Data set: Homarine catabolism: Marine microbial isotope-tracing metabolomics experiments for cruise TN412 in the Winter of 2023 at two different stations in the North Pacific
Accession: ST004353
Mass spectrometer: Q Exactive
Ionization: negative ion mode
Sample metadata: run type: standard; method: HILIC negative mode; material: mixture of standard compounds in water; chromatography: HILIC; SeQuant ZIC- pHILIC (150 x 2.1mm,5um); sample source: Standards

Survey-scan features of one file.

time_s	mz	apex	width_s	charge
1088	190.918	4.0e4	12	-
1089	109.941	7.8e4	60	-
1090	148.961	3.5e5	306	-
1090	193.973	4.5e4	21	-
1091	117.020	9.1e4	12	-
1091	155.036	7.9e4	19	-
1091	185.046	6.2e4	56	-
1091	92.013	4.9e4	17	-
1091	214.933	4.3e4	22	-
1092	107.024	3.3e5	19	-
1092	104.024	1.3e5	14	-
1092	112.050	4.5e4	9	-
1092	249.971	4.2e4	14	-
1093	228.089	1.1e5	34	-
1093	199.062	7.2e4	54	-
1093	101.035	4.9e4	20	-
1095	212.017	5.0e4	46	-
1096	111.019	2.3e5	33	-
1096	146.071	2.2e5	52	-
1096	218.068	6.1e4	13	-
1096	123.030	5.5e4	30	-
1096	264.412	5.4e4	8	-
1096	149.082	4.7e4	7	-
1096	131.043	4.7e4	14	-
1096	123.038	4.5e4	38	-
1096	103.029	4.4e4	11	-
1096	173.977	4.4e4	6	-
1096	217.073	4.1e4	22	-
1097	117.020	1.2e5	7	-
1097	61.027	7.5e4	57	-
1097	263.912	6.0e4	12	-
1097	61.004	5.1e4	7	-
1097	89.013	2.6e5	32	-
1097	183.067	1.4e5	34	-
1097	176.046	8.9e4	19	-
1097	158.072	8.7e4	51	-
1097	243.100	8.1e4	9	-
1097	241.084	7.8e4	10	-
1097	139.062	6.7e4	7	-
1097	232.084	6.7e4	17	-
